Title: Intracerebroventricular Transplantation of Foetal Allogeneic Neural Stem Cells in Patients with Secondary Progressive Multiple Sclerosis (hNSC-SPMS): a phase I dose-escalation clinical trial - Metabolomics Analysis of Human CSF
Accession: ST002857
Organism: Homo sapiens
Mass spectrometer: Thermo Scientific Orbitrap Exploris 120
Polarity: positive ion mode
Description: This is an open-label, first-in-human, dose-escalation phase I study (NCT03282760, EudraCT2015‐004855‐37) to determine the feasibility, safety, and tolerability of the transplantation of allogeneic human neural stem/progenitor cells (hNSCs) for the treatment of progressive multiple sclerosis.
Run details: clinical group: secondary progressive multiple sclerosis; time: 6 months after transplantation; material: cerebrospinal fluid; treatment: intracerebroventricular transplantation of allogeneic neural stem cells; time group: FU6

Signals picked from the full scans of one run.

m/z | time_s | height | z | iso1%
443.240 | 155 | 1.6e5 | - | -
712.129 | 155 | 1.5e5 | - | -
172.133 | 155 | 1.2e5 | - | -
248.059 | 155 | 8.4e5 | - | -
355.070 | 155 | 7.6e5 | 1 | 24
322.078 | 155 | 6.2e5 | - | -
508.189 | 155 | 6.2e5 | 1 | 41
168.055 | 155 | 4.7e5 | - | -
341.266 | 155 | 4.4e5 | - | -
484.151 | 155 | 3.5e5 | - | -
300.061 | 155 | 3.2e5 | - | -
177.040 | 155 | 3.1e5 | - | -
621.089 | 155 | 2.4e5 | - | -
282.051 | 155 | 2.2e5 | - | -
517.050 | 155 | 1.9e5 | - | -
469.083 | 155 | 1.9e5 | - | -
283.048 | 155 | 1.8e5 | - | -
359.028 | 155 | 1.1e5 | - | -
556.860 | 155 | 1.1e5 | - | -
281.051 | 155 | 9.1e5 | - | -
241.074 | 155 | 7.0e5 | - | -
403.232 | 155 | 6.9e5 | 1 | 31
543.072 | 155 | 4.7e5 | - | -
150.044 | 155 | 4.0e5 | - | -
264.090 | 155 | 3.2e5 | - | -
73.047 | 155 | 3.2e5 | - | -
519.139 | 155 | 2.4e5 | - | -
207.033 | 155 | 2.1e5 | - | -
301.059 | 155 | 1.9e5 | - | -
191.071 | 155 | 1.9e5 | - | -
174.040 | 155 | 1.8e5 | - | -
375.095 | 155 | 1.8e5 | - | -
338.109 | 155 | 1.6e5 | - | -
226.060 | 155 | 1.4e5 | - | -
225.043 | 155 | 1.4e5 | - | -
147.066 | 155 | 1.4e5 | - | -
147.064 | 155 | 1.3e5 | - | -
323.077 | 155 | 1.2e5 | - | -
249.059 | 155 | 1.2e5 | - | -
207.087 | 155 | 1.2e5 | - | -
79.029 | 155 | 1.1e5 | - | -
383.204 | 155 | 9.5e4 | - | -
711.058 | 155 | 9.2e4 | - | -
301.076 | 155 | 7.2e4 | - | -
329.160 | 155 | 6.8e4 | - | -
467.124 | 156 | 9.0e5 | 1 | 24
713.107 | 156 | 3.5e5 | 1 | 39
770.851 | 156 | 2.5e5 | - | -
488.873 | 156 | 1.6e5 | - | -
261.131 | 156 | 1.1e5 | - | -
374.303 | 156 | 4.5e5 | - | -
140.068 | 156 | 2.3e5 | - | -
685.436 | 156 | 8.2e4 | - | -
303.253 | 156 | 4.1e5 | - | -
632.154 | 156 | 2.2e5 | - | -
425.324 | 156 | 1.9e5 | - | -
437.194 | 156 | 1.8e5 | - | -
220.116 | 156 | 1.2e5 | - | -
325.235 | 156 | 9.5e4 | - | -
668.178 | 156 | 6.9e4 | - | -
283.224 | 157 | 3.8e5 | - | -
693.477 | 157 | 1.6e5 | 1 | 34
873.159 | 157 | 1.0e5 | 1 | 77
784.187 | 157 | 5.5e4 | - | -
702.214 | 157 | 8.4e5 | 1 | 61
270.279 | 157 | 6.9e5 | 1 | 17
852.231 | 157 | 6.1e5 | 1 | 72
702.864 | 157 | 4.8e5 | - | -
561.111 | 157 | 4.5e5 | 1 | 46
123.964 | 157 | 2.7e5 | - | -
838.839 | 157 | 2.1e5 | - | -
705.212 | 157 | 1.5e5 | 1 | 36
284.331 | 157 | 1.5e5 | - | -
906.826 | 157 | 1.0e5 | - | -
879.168 | 157 | 6.7e4 | - | -
446.285 | 157 | 5.5e4 | - | -
311.219 | 157 | 2.6e5 | - | -
649.450 | 157 | 1.9e5 | 1 | 40
412.093 | 157 | 1.9e5 | - | -
540.124 | 157 | 1.2e5 | - | -
105.043 | 157 | 7.0e4 | - | -
100.112 | 157 | 6.4e4 | - | -
141.102 | 157 | 5.7e4 | - | -
545.080 | 157 | 4.1e5 | 1 | 43
667.177 | 157 | 1.0e5 | - | -
145.979 | 157 | 9.5e4 | - | -
723.143 | 157 | 8.5e4 | - | -
199.169 | 157 | 7.9e4 | - | -
424.272 | 157 | 6.0e4 | - | -
113.071 | 158 | 6.3e5 | - | -
657.112 | 158 | 2.2e5 | 1 | 57
679.419 | 158 | 2.1e5 | 1 | 53
87.092 | 158 | 2.1e5 | - | -
447.101 | 158 | 1.8e5 | 1 | 26
521.118 | 158 | 1.4e5 | 1 | 38
556.156 | 158 | 9.2e4 | 1 | 44
727.144 | 158 | 6.0e4 | - | -
674.463 | 158 | 6.0e4 | - | -
125.071 | 158 | 5.4e4 | - | -
776.233 | 158 | 5.4e4 | - | -
311.127 | 158 | 5.0e4 | - | -
124.087 | 158 | 7.3e5 | - | -
355.070 | 158 | 6.6e5 | - | -
711.128 | 158 | 5.5e5 | 1 | 57
83.060 | 158 | 5.3e5 | - | -
613.148 | 158 | 4.2e5 | 1 | 60
605.424 | 158 | 3.7e5 | 1 | 29
704.212 | 158 | 3.2e5 | - | -
98.512 | 158 | 2.5e5 | - | -
373.081 | 158 | 2.1e5 | - | -
600.469 | 158 | 2.0e5 | 1 | 37
651.104 | 158 | 1.9e5 | - | -
644.495 | 158 | 1.5e5 | 1 | 27
101.071 | 158 | 1.4e5 | - | -
640.124 | 158 | 1.4e5 | - | -
356.069 | 158 | 1.4e5 | - | -
706.173 | 158 | 1.2e5 | - | -
572.151 | 158 | 8.8e4 | 1 | 42
232.170 | 158 | 7.7e4 | - | -
629.099 | 158 | 6.8e4 | - | -
555.176 | 158 | 6.4e4 | - | -
712.165 | 158 | 6.2e4 | - | -
110.522 | 158 | 5.4e4 | - | -
645.093 | 158 | 5.4e4 | 1 | 48
378.322 | 158 | 5.2e4 | - | -
724.144 | 158 | 5.0e4 | - | -
145.986 | 158 | 4.8e5 | - | -
102.128 | 158 | 3.1e5 | - | -
103.956 | 158 | 2.7e5 | - | -
423.308 | 158 | 2.4e5 | - | -
89.507 | 158 | 1.6e5 | - | -
105.954 | 158 | 1.3e5 | - | -
88.112 | 158 | 7.8e4 | - | -
599.088 | 158 | 5.3e4 | - | -
561.398 | 159 | 7.8e5 | 1 | 23
637.306 | 159 | 7.5e5 | 1 | 33
727.275 | 159 | 4.2e5 | 1 | 35
783.167 | 159 | 4.2e5 | 1 | 76
700.314 | 159 | 3.6e5 | 1 | 35
713.107 | 159 | 2.9e5 | 1 | 50
682.364 | 159 | 2.2e5 | 1 | 46
554.176 | 159 | 1.7e5 | - | -
638.110 | 159 | 1.5e5 | - | -
639.107 | 159 | 1.2e5 | 1 | 27
632.154 | 159 | 1.1e5 | - | -
863.250 | 159 | 8.1e4 | - | -
710.395 | 159 | 6.4e4 | - | -
577.106 | 159 | 5.9e4 | - | -
372.287 | 159 | 5.2e5 | 1 | 30
556.442 | 159 | 3.3e5 | 1 | 29
795.263 | 159 | 1.4e5 | - | -
656.227 | 159 | 1.0e5 | 1 | 46
778.212 | 159 | 8.4e4 | 1 | 74
680.348 | 159 | 7.1e4 | - | -
931.205 | 159 | 2.8e5 | - | -
350.305 | 159 | 1.8e5 | 1 | 25
649.124 | 159 | 1.0e5 | 1 | 44
538.181 | 159 | 9.8e4 | 1 | 31
593.158 | 159 | 6.7e4 | 1 | 49
512.416 | 160 | 5.2e5 | 1 | 29
935.202 | 160 | 6.9e4 | - | -
124.087 | 160 | 4.9e5 | - | -
613.148 | 160 | 4.8e5 | - | -
658.206 | 160 | 4.1e5 | 1 | 51
615.144 | 160 | 1.3e5 | - | -
927.250 | 160 | 5.6e4 | 1 | 77
113.071 | 160 | 6.3e5 | - | -
657.112 | 160 | 4.4e5 | 1 | 42
651.104 | 160 | 4.4e5 | 1 | 41
83.060 | 160 | 3.6e5 | - | -
167.055 | 160 | 2.0e5 | - | -
725.099 | 160 | 9.4e4 | - | -
649.451 | 160 | 9.3e4 | - | -
170.096 | 160 | 8.7e4 | - | -
248.170 | 160 | 6.2e4 | - | -
730.245 | 160 | 5.3e4 | 1 | 65
179.093 | 160 | 5.1e4 | - | -
468.390 | 160 | 5.2e5 | 1 | 27
254.248 | 160 | 2.8e5 | 1 | 17
932.206 | 160 | 2.6e5 | 1 | 76
158.096 | 160 | 9.4e4 | - | -
278.248 | 160 | 5.0e4 | - | -
912.198 | 161 | 2.1e5 | 1 | 76
380.337 | 161 | 2.1e5 | 1 | 21
767.136 | 161 | 9.9e4 | 1 | 69
427.303 | 161 | 5.2e5 | 1 | 27
548.301 | 161 | 5.1e5 | 1 | 37
713.107 | 161 | 4.6e5 | 1 | 60
531.274 | 161 | 3.9e5 | 1 | 31
576.332 | 161 | 3.7e5 | 1 | 36
424.363 | 161 | 3.6e5 | 1 | 24
708.152 | 161 | 1.8e5 | - | -
762.181 | 161 | 1.4e5 | 1 | 61
348.287 | 161 | 1.2e5 | 1 | 31
569.230 | 161 | 1.2e5 | - | -
540.124 | 161 | 8.9e4 | - | -
745.155 | 161 | 8.4e4 | 1 | 72
710.149 | 161 | 6.5e4 | - | -
326.305 | 161 | 6.5e4 | - | -
363.311 | 161 | 5.6e4 | - | -
545.080 | 161 | 6.0e5 | 1 | 42
917.153 | 161 | 3.0e5 | 1 | 74
655.104 | 161 | 1.6e5 | 1 | 53
690.141 | 161 | 1.5e5 | 1 | 52
213.142 | 161 | 7.7e4 | - | -
340.357 | 161 | 5.4e4 | - | -
763.084 | 161 | 6.2e5 | 1 | 61
561.398 | 161 | 2.5e5 | 1 | 39
561.111 | 161 | 2.0e5 | 1 | 34
785.066 | 161 | 1.2e5 | - | -
691.314 | 161 | 1.2e5 | - | -
717.079 | 161 | 1.0e5 | 1 | 44
228.232 | 161 | 7.5e4 | - | -
242.211 | 161 | 6.2e4 | - | -
935.164 | 161 | 5.9e4 | 1 | 69
313.114 | 162 | 7.8e5 | 1 | 4
124.087 | 162 | 6.0e5 | - | -
427.246 | 162 | 4.1e5 | 1 | 25
83.060 | 162 | 4.0e5 | - | -
135.003 | 162 | 3.5e5 | - | -
773.074 | 162 | 1.9e5 | 1 | 70
300.061 | 162 | 1.7e5 | - | -
228.196 | 162 | 1.4e5 | - | -
314.113 | 162 | 1.3e5 | - | -
337.129 | 162 | 1.2e5 | - | -
171.943 | 162 | 1.0e5 | - | -
115.073 | 162 | 6.3e4 | - | -
768.118 | 162 | 6.0e4 | - | -
335.096 | 162 | 5.5e4 | - | -
283.048 | 162 | 5.1e4 | - | -
336.130 | 162 | 8.5e5 | - | -
392.314 | 162 | 5.2e5 | 1 | 26
322.078 | 162 | 3.8e5 | - | -
281.051 | 162 | 3.7e5 | - | -
835.124 | 162 | 2.4e5 | 1 | 74
316.092 | 162 | 2.2e5 | - | -
397.293 | 162 | 1.3e5 | - | -
301.059 | 162 | 1.3e5 | - | -
338.127 | 162 | 1.0e5 | - | -
264.090 | 162 | 8.6e4 | - | -
338.109 | 162 | 8.2e4 | - | -
282.050 | 162 | 6.3e4 | - | -
323.077 | 162 | 5.3e4 | - | -
214.180 | 162 | 5.3e4 | - | -
608.877 | 162 | 2.9e5 | - | -
499.128 | 162 | 1.3e5 | 1 | 37
692.835 | 162 | 7.1e4 | - | -
521.118 | 163 | 1.7e5 | 1 | 42
723.144 | 163 | 6.6e4 | - | -
473.345 | 163 | 7.0e5 | - | -
570.171 | 163 | 5.2e5 | 1 | 45
468.390 | 163 | 1.7e5 | - | -
174.128 | 163 | 1.4e5 | - | -
501.087 | 163 | 8.2e4 | 1 | 37
598.203 | 163 | 8.1e4 | 1 | 48
353.324 | 163 | 5.3e4 | - | -
523.097 | 163 | 5.2e4 | - | -
113.071 | 163 | 6.9e5 | - | -
124.087 | 163 | 6.3e5 | - | -
83.060 | 163 | 5.5e5 | - | -
87.092 | 163 | 2.6e5 | - | -
101.071 | 163 | 1.5e5 | - | -
505.087 | 163 | 1.4e5 | 1 | 42
403.128 | 163 | 2.3e5 | 1 | 18
373.098 | 163 | 1.7e5 | 1 | 18
424.363 | 163 | 1.5e5 | 1 | 26
420.154 | 163 | 1.2e5 | - | -
350.305 | 163 | 7.8e4 | - | -
763.084 | 164 | 7.3e5 | 1 | 67
372.287 | 164 | 2.2e5 | 1 | 28
655.104 | 164 | 1.8e5 | 1 | 68
695.097 | 164 | 1.3e5 | 1 | 65
785.066 | 164 | 1.1e5 | 1 | 45
690.141 | 164 | 1.1e5 | 1 | 68
311.256 | 164 | 8.3e4 | - | -
263.237 | 164 | 4.9e5 | 1 | 19
380.337 | 164 | 1.6e5 | - | -
245.226 | 164 | 1.0e5 | - | -
363.311 | 164 | 7.0e4 | - | -
333.276 | 164 | 6.8e4 | - | -
597.202 | 164 | 6.4e4 | - | -
354.337 | 164 | 4.9e4 | - | -
80.050 | 164 | 5.3e5 | - | -
147.984 | 164 | 2.3e5 | - | -
397.292 | 164 | 1.3e5 | - | -
319.284 | 164 | 1.0e5 | - | -
621.078 | 165 | 2.3e5 | 1 | 46
495.291 | 165 | 1.0e5 | - | -
387.311 | 165 | 9.6e4 | - | -
616.123 | 165 | 5.3e4 | - | -
703.867 | 165 | 5.1e4 | - | -
124.087 | 165 | 2.6e5 | - | -
83.060 | 165 | 2.1e5 | - | -
101.071 | 165 | 8.9e4 | - | -
507.095 | 165 | 9.0e4 | - | -
707.492 | 165 | 4.9e4 | 1 | 52
348.287 | 166 | 5.8e5 | 1 | 19
326.305 | 166 | 1.2e5 | 1 | 27
399.395 | 166 | 1.2e5 | - | -
308.295 | 166 | 7.5e4 | - | -
110.522 | 166 | 5.2e4 | - | -
785.147 | 166 | 2.9e5 | 1 | 58
845.113 | 166 | 2.4e5 | 1 | 79
840.158 | 166 | 9.9e4 | 1 | 73
444.306 | 166 | 9.7e4 | 1 | 35
319.300 | 166 | 7.3e4 | - | -
649.146 | 166 | 6.1e4 | - | -
663.466 | 166 | 1.3e5 | 1 | 39
658.510 | 166 | 8.3e4 | 1 | 34
780.191 | 166 | 5.4e4 | - | -
880.261 | 166 | 1.4e5 | 1 | 74
676.865 | 166 | 8.0e4 | - | -
873.157 | 166 | 6.6e4 | 1 | 80
380.277 | 166 | 6.0e4 | - | -
619.440 | 167 | 3.2e5 | - | -
540.890 | 167 | 3.1e5 | - | -
427.246 | 167 | 2.0e5 | - | -
871.181 | 167 | 1.5e5 | 1 | 83
635.148 | 167 | 1.5e5 | - | -
515.356 | 167 | 1.4e5 | - | -
878.284 | 167 | 7.5e4 | 1 | 66
304.300 | 167 | 5.9e4 | - | -
501.340 | 167 | 5.5e4 | - | -
702.214 | 167 | 4.2e5 | 1 | 55
247.167 | 167 | 4.0e5 | - | -
614.484 | 167 | 1.6e5 | 1 | 39
721.185 | 167 | 1.3e5 | - | -
716.230 | 167 | 1.0e5 | 1 | 50
457.314 | 167 | 5.7e4 | - | -
471.330 | 167 | 1.7e5 | - | -
447.185 | 167 | 1.1e5 | - | -
561.111 | 167 | 9.6e4 | 1 | 34
799.162 | 167 | 8.1e4 | 1 | 62
397.379 | 167 | 5.5e4 | - | -
565.082 | 167 | 2.8e5 | 1 | 32
629.098 | 167 | 2.7e5 | 1 | 60
570.458 | 167 | 2.2e5 | - | -
583.093 | 167 | 1.6e5 | 1 | 36
817.193 | 167 | 1.6e5 | - | -
818.193 | 167 | 1.5e5 | 1 | 61
228.232 | 167 | 6.6e4 | - | -
879.166 | 167 | 5.2e4 | 1 | 77
651.080 | 167 | 5.0e4 | - | -
575.413 | 168 | 6.0e5 | 1 | 29
113.071 | 168 | 4.6e5 | - | -
523.098 | 168 | 3.9e5 | 1 | 30
540.124 | 168 | 3.7e5 | 1 | 42
469.314 | 168 | 3.5e5 | 1 | 29
83.060 | 168 | 2.7e5 | - | -
553.100 | 168 | 2.2e5 | 1 | 35
620.443 | 168 | 1.0e5 | - | -
549.072 | 168 | 9.1e4 | - | -
472.902 | 168 | 2.4e5 | - | -
613.067 | 168 | 1.8e5 | 1 | 33
697.076 | 168 | 1.0e5 | 1 | 66
383.277 | 168 | 9.0e4 | - | -
256.962 | 168 | 5.2e4 | - | -
300.055 | 168 | 5.0e4 | - | -
566.889 | 168 | 7.2e5 | 1 | 10
216.923 | 168 | 6.8e5 | - | -
270.978 | 168 | 3.8e5 | 1 | 7
218.920 | 168 | 2.4e5 | - | -
420.885 | 168 | 2.4e5 | - | -
80.948 | 168 | 1.3e5 | - | -
578.266 | 168 | 1.2e5 | - | -
442.290 | 168 | 1.2e5 | 1 | 35
474.940 | 168 | 1.1e5 | - | -
406.952 | 168 | 1.0e5 | - | -
725.617 | 168 | 1.0e5 | 1 | 49
242.925 | 168 | 9.8e4 | - | -
284.910 | 168 | 9.2e4 | - | -
422.882 | 168 | 7.8e4 | - | -
354.895 | 168 | 7.7e4 | - | -
646.253 | 168 | 5.6e4 | - | -
782.568 | 168 | 5.5e4 | 1 | 60
714.241 | 168 | 5.4e4 | - | -
486.147 | 168 | 8.5e5 | 1 | 31
401.075 | 168 | 5.8e5 | 1 | 23
114.074 | 168 | 5.1e5 | 1 | 6
415.037 | 168 | 5.1e5 | 1 | 24
135.003 | 168 | 5.1e5 | - | -
429.089 | 168 | 5.0e5 | 1 | 33
391.091 | 168 | 4.9e5 | 1 | 20
473.115 | 168 | 3.6e5 | 1 | 45
467.124 | 168 | 3.2e5 | 1 | 20
73.047 | 168 | 2.3e5 | - | -
447.100 | 168 | 2.1e5 | 1 | 28
352.898 | 168 | 2.1e5 | - | -
382.045 | 168 | 1.0e5 | - | -
171.943 | 168 | 8.9e4 | - | -
535.171 | 168 | 8.8e4 | - | -
925.172 | 168 | 7.3e4 | 1 | 79
414.107 | 168 | 7.1e4 | - | -
326.967 | 168 | 6.1e4 | - | -
147.064 | 168 | 5.9e4 | - | -
373.081 | 168 | 5.9e4 | - | -
141.959 | 168 | 5.8e4 | - | -
503.162 | 168 | 5.7e4 | - | -
132.003 | 168 | 5.5e4 | - | -
136.048 | 168 | 5.5e4 | - | -
